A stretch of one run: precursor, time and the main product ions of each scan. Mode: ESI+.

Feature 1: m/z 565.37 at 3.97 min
209.167 70; 221.160 76; 225.127 64; 276.968 73; 331.332 60; 357.228 99; 361.347 99; 389.056 59; 401.453 59; 437.364 67; 453.388 64; 460.341 137; 465.556 77; 467.397 63; 481.524 129; 505.476 80; 509.466 142; 547.485 999

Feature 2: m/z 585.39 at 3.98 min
221.161 96; 222.148 65; 223.161 58; 300.210 56; 330.228 56; 350.340 67; 371.254 64; 372.237 53; 376.287 66; 411.311 121; 412.379 70; 441.190 58; 492.341 226; 493.424 60; 548.399 290; 549.391 112; 566.392 999; 567.385 391

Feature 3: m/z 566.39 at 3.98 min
259.167 63; 275.265 63; 290.126 76; 320.309 77; 370.448 64; 393.276 82; 401.803 65; 410.343 72; 412.320 114; 426.344 116; 483.381 135; 498.533 75; 510.413 193; 511.576 67; 530.375 74; 533.278 66; 548.428 999; 549.534 190

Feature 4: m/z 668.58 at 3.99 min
221.136 150; 223.207 35; 265.079 90; 267.279 38; 273.155 108; 283.118 137; 309.164 73; 327.216 157; 353.290 42; 371.205 999; 372.273 118; 423.375 47; 467.407 52; 511.263 949; 512.262 129; 650.490 42; 651.385 115; 652.445 53

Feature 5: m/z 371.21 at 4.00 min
130.938 13; 133.100 999; 175.071 79; 176.989 723; 178.946 42; 195.242 11; 220.067 52; 221.061 183; 238.813 24; 265.151 353; 265.860 22; 267.273 62; 283.185 481; 308.920 63; 310.113 35; 327.231 276; 353.161 132; 355.397 31

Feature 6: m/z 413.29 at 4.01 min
171.102 74; 189.000 83; 301.129 818; 302.130 168; 337.174 57; 352.319 56; 356.302 82; 369.161 92; 381.172 999; 382.157 195; 383.163 236; 384.299 79; 394.399 95; 395.321 157; 396.305 73; 397.404 208; 398.344 54; 399.413 56

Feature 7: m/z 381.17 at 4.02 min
209.241 388; 233.905 230; 261.235 171; 264.944 468; 295.180 268; 298.369 599; 308.172 320; 317.271 200; 323.180 374; 325.160 327; 334.160 441; 337.148 362; 349.190 999; 351.127 407; 362.190 503; 363.088 229; 365.334 234; 367.247 605

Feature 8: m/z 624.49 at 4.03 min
229.076 194; 239.206 147; 272.998 217; 283.210 106; 309.120 106; 311.318 196; 327.213 759; 331.300 111; 333.256 347; 340.306 228; 467.250 999; 481.419 129; 563.315 212; 564.486 236; 589.594 244; 591.360 121; 606.625 145; 607.391 637

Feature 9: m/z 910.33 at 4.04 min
553.290 23; 554.296 16; 580.322 12; 581.318 10; 599.251 26; 600.241 13; 613.281 999; 614.308 415; 615.342 18; 630.144 94; 631.212 262; 632.282 90; 849.474 22; 850.499 18; 891.344 450; 892.318 158

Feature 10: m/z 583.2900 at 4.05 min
209.130 84; 221.144 154; 247.293 61; 261.267 62; 275.317 63; 283.174 173; 317.347 73; 329.312 71; 331.228 68; 349.317 116; 375.302 84; 425.399 92; 427.324 98; 473.309 95; 491.340 242; 509.431 64; 547.408 286; 565.417 999

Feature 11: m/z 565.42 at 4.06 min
249.248 69; 261.281 66; 283.269 87; 341.165 79; 395.331 63; 407.210 118; 409.474 75; 427.382 74; 459.231 88; 460.519 69; 467.472 61; 477.391 83; 481.396 85; 491.442 67; 507.428 84; 509.274 191; 529.406 62; 547.466 999

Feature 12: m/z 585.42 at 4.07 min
221.090 92; 222.143 65; 223.157 54; 283.186 52; 284.255 70; 349.277 59; 350.346 60; 371.311 64; 376.414 72; 411.331 104; 412.375 66; 428.381 54; 492.378 210; 530.539 56; 548.428 277; 549.496 67; 566.426 999; 567.411 294

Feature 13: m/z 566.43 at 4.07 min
235.172 64; 274.183 101; 277.298 61; 288.199 78; 332.148 78; 342.274 89; 362.366 69; 410.333 86; 412.428 100; 436.286 68; 441.432 62; 464.498 60; 466.671 84; 486.253 72; 510.418 178; 530.482 64; 548.362 999; 549.443 159

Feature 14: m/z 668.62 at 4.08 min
221.126 111; 228.999 48; 265.110 92; 273.108 147; 283.209 96; 309.120 66; 327.303 128; 371.220 999; 372.329 97; 423.357 39; 467.320 45; 497.198 35; 511.227 684; 512.318 173; 649.543 36; 650.760 72; 651.378 63; 652.193 35

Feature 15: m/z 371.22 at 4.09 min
132.934 999; 177.034 985; 177.978 78; 179.074 32; 194.989 30; 221.247 273; 265.092 289; 283.143 411; 309.318 101; 327.227 218; 341.155 22; 353.310 75

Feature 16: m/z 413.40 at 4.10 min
170.993 94; 285.229 100; 301.214 999; 302.186 150; 340.328 93; 353.239 81; 356.244 134; 369.077 125; 370.405 98; 381.208 762; 382.149 168; 383.280 212; 384.275 112; 394.381 212; 395.232 206; 396.308 148; 397.281 300; 398.297 120

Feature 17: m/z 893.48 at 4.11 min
539.313 11; 555.240 273; 556.282 91; 581.270 18; 582.523 36; 583.305 259; 584.272 70; 613.276 217; 614.256 373; 615.210 999; 616.343 172; 833.389 48; 834.480 21; 861.426 14

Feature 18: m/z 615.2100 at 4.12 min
481.225 202; 482.223 45; 538.089 16; 540.440 12; 541.259 33; 554.216 226; 555.274 907; 556.265 114; 582.267 135; 583.250 999; 584.318 144; 587.284 16

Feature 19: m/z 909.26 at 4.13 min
553.347 44; 580.296 39; 585.239 20; 599.231 91; 613.291 999; 614.424 12; 629.237 34; 630.276 184; 631.299 329; 849.593 37; 850.709 21; 877.459 15; 890.306 25; 891.353 429

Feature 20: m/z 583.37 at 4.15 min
209.216 65; 221.143 148; 249.155 67; 273.249 69; 275.129 72; 283.265 94; 301.204 67; 317.367 63; 329.338 74; 341.395 68; 349.150 105; 373.284 66; 375.420 82; 425.455 68; 491.514 216; 547.392 330; 565.378 999; 566.453 64

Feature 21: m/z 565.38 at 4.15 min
261.236 82; 321.262 73; 341.272 91; 343.195 56; 349.290 56; 397.390 71; 399.314 54; 409.207 60; 412.393 72; 439.826 56; 451.401 60; 453.335 67; 465.343 104; 467.425 78; 473.313 62; 509.441 194; 529.443 83; 547.407 999

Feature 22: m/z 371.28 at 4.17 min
158.093 12; 171.137 13; 172.054 13; 183.191 12; 198.199 153; 199.157 23; 214.174 58; 315.212 27; 341.263 118; 342.344 26; 355.263 150; 356.291 999; 357.331 219

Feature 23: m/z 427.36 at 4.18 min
301.098 154; 302.163 212; 313.182 203; 314.355 217; 329.313 152; 337.913 295; 339.249 155; 341.236 685; 343.388 164; 353.078 170; 354.296 203; 371.258 159; 395.378 302; 396.384 371; 397.378 385; 408.207 359; 409.230 999; 410.264 372

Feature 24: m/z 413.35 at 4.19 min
171.007 126; 189.096 108; 301.123 999; 302.258 136; 328.117 130; 356.229 107; 369.312 131; 370.391 106; 381.222 729; 382.181 170; 383.296 108; 384.330 182; 385.290 102; 394.309 141; 395.326 272; 396.436 200; 397.432 416; 398.269 140

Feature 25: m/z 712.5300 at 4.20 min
221.190 150; 223.093 87; 265.170 166; 273.016 174; 283.003 58; 309.249 106; 311.319 40; 327.184 139; 371.278 223; 397.257 58; 415.198 946; 416.230 130; 493.040 71; 511.332 80; 555.296 999; 556.417 102; 695.236 278; 696.401 51

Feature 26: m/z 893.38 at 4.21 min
539.332 12; 555.286 262; 556.268 38; 581.305 46; 582.336 35; 583.269 274; 584.342 34; 613.253 321; 614.265 373; 615.270 999; 616.225 75; 833.372 43; 861.328 11

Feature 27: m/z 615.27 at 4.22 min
481.245 197; 482.271 22; 539.394 11; 541.317 26; 553.236 15; 554.272 222; 555.268 849; 556.236 56; 582.253 149; 583.278 999; 584.329 69; 587.282 13

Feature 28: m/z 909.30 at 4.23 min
553.333 46; 580.395 21; 585.379 14; 599.348 121; 613.246 999; 614.402 20; 629.221 46; 630.221 230; 631.253 445; 849.634 38; 850.703 21; 877.498 20; 889.382 11; 890.730 81; 891.366 439; 892.304 15

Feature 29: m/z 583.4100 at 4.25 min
209.108 73; 221.082 160; 247.183 64; 275.284 72; 283.151 116; 329.371 71; 347.280 70; 349.337 98; 371.331 84; 375.177 76; 411.321 89; 425.398 67; 427.356 70; 491.379 351; 509.492 70; 547.459 328; 565.442 999; 566.441 80

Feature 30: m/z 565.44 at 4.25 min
274.859 67; 283.293 69; 285.242 77; 321.390 73; 357.430 77; 361.371 116; 381.434 65; 383.222 71; 407.242 88; 410.374 75; 412.381 121; 413.157 86; 453.399 84; 467.516 88; 481.471 72; 505.565 79; 509.428 134; 547.413 999

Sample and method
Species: Pelagomonas sp.
Mass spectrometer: LTQ XL
Preparation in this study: Total lipid extracts of phytoplankton cultures analysed by LC-MS on an LTQ XL in positive ion mode.
Method: LTQ XL, positive mode
Extract: total lipid extract
Strain: CCMP1756
Medium: iron-free medium
Project: Eukaryotic marine phytoplankton cultures total lipid extracts positive mode
